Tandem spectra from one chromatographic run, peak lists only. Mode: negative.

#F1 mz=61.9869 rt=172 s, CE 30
m/e Int.
61.9870 999

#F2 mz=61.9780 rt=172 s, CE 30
m/e Int.
61.9870 999

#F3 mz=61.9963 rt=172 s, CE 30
m/e Int.
61.9870 999

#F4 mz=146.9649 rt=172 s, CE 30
m/e Int.
61.9870 999

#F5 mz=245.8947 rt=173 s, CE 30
m/e Int.
61.9870 999
199.9012 379
245.8948 416

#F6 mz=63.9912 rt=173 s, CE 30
m/e Int.
63.9912 999

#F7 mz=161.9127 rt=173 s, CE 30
m/e Int.
61.9870 64
115.9195 999
161.9127 323

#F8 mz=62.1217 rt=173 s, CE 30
m/e Int.
61.9870 999

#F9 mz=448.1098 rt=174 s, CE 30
m/e Int.
61.9870 999

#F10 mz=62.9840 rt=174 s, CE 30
m/e Int.
62.9841 999
62.9909 297

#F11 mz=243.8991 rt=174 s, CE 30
m/e Int.
61.9870 999
151.9127 26
197.9060 438
243.8993 430

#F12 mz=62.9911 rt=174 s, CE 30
m/e Int.
62.9841 999
62.9910 311

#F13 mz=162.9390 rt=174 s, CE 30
m/e Int.
61.9870 999
116.9197 88

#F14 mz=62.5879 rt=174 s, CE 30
m/e Int.
61.9869 999
62.9839 28
62.9910 8

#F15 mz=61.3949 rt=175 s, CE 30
m/e Int.
61.3937 340
61.5794 99
61.8528 999

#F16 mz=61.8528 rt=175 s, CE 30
m/e Int.
61.9870 999

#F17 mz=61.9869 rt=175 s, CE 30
m/e Int.
61.9870 999

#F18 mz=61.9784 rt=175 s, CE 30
m/e Int.
61.9870 999

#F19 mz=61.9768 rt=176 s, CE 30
m/e Int.
61.9870 999

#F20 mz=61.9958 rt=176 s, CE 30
m/e Int.
61.9870 999

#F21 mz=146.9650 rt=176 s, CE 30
m/e Int.
61.9870 999

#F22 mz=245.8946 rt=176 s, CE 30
m/e Int.
61.9870 999
199.9012 396
245.8947 433

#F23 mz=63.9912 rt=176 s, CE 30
m/e Int.
63.9912 999

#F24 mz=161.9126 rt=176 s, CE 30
m/e Int.
61.9871 75
115.9195 999
161.9128 295

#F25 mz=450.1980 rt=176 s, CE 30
m/e Int.
61.9870 999
63.9913 125

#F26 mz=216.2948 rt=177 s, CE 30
m/e Int.
61.9871 580
70.9315 502
112.9073 475
124.8901 999
164.2041 513
214.0195 574

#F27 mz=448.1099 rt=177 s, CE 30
m/e Int.
61.9870 999

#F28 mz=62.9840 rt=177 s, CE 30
m/e Int.
62.9841 999
62.9909 298

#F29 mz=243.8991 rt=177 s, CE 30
m/e Int.
61.9870 999
151.9130 25
197.9059 429
243.8993 413

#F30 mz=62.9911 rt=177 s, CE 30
m/e Int.
62.9841 999
62.9910 294

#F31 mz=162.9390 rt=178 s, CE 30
m/e Int.
61.9870 999
116.9197 73

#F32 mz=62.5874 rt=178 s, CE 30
m/e Int.
61.9869 999
62.9839 29
62.9910 9

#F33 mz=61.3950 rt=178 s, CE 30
m/e Int.
61.3930 469
61.3970 565
61.7235 115
61.8528 999

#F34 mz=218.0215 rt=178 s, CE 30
m/e Int.
60.5840 999
71.0559 885
103.6280 826
108.0271 839
195.3637 838
197.6201 830

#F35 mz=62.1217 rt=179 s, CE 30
m/e Int.
61.9870 999

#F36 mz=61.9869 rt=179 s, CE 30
m/e Int.
61.9870 999

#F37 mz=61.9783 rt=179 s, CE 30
m/e Int.
61.9870 999

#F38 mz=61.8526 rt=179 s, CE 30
m/e Int.
61.9870 999

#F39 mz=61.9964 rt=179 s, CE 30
m/e Int.
61.9870 999

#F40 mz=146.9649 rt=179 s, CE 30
m/e Int.
61.9870 999

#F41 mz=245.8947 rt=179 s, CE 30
m/e Int.
61.9870 999
199.9012 399
245.8947 416

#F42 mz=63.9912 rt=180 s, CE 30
m/e Int.
63.9913 999

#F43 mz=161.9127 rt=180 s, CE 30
m/e Int.
61.9871 70
115.9196 999
161.9128 299

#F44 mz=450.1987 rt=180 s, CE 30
m/e Int.
61.9870 999
63.9913 105

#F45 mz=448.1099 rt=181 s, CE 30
m/e Int.
61.9870 999

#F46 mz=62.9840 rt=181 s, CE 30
m/e Int.
62.9841 999
62.9909 297

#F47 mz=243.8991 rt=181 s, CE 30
m/e Int.
61.9870 999
151.9129 26
197.9059 459
243.8993 440

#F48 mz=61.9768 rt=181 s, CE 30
m/e Int.
61.9870 999

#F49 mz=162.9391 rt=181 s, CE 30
m/e Int.
61.9870 999
116.9197 83

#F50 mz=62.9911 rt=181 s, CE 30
m/e Int.
62.9841 999
62.9909 306

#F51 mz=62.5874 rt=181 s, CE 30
m/e Int.
61.9869 999
62.9839 24
62.9910 8

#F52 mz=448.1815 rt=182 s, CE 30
m/e Int.
61.9870 999

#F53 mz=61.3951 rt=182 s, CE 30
m/e Int.
61.3932 999
61.3973 703
61.5778 548
61.5883 330
61.8544 845

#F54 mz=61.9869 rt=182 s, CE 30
m/e Int.
61.9870 999

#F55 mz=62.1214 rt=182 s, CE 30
m/e Int.
61.9870 999

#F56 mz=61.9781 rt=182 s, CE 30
m/e Int.
61.9870 999

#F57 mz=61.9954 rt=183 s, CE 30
m/e Int.
61.9870 999

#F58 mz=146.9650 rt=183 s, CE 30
m/e Int.
61.9870 999

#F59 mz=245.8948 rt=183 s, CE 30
m/e Int.
61.9870 999
199.9012 423
245.8947 445

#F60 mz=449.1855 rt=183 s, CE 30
m/e Int.
61.9870 999
62.9841 23

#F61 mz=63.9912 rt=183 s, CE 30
m/e Int.
63.9912 999

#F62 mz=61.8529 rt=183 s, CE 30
m/e Int.
61.9870 999

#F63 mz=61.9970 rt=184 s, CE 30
m/e Int.
61.9870 999

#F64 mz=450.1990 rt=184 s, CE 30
m/e Int.
61.9870 999
63.9913 92

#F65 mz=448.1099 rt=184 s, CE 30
m/e Int.
61.9870 999

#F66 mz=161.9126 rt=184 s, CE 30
m/e Int.
61.9870 62
115.9195 999
161.9127 298

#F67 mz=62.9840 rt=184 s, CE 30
m/e Int.
62.9841 999
62.9909 310

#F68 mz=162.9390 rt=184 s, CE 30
m/e Int.
61.9870 999
116.9197 73

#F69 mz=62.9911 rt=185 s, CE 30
m/e Int.
62.9841 999
62.9909 308

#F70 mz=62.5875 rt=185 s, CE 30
m/e Int.
61.9869 999
62.9839 24
62.9910 7

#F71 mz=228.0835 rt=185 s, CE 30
m/e Int.
61.9870 999

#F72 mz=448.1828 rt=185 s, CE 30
m/e Int.
61.9870 999

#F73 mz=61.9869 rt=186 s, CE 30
m/e Int.
61.9870 999

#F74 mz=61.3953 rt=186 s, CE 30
m/e Int.
61.3953 536
61.4206 71
61.5782 121
61.8529 999

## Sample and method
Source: Arabidopsis thaliana
Mass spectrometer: Thermo Q Exactive HF hybrid Orbitrap
Preparation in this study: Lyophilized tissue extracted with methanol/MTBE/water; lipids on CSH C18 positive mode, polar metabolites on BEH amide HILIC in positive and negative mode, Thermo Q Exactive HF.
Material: plant tissue
Method: HILIC amide, negative mode
Data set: Arabidopsis Nit1 knockout metabolomics
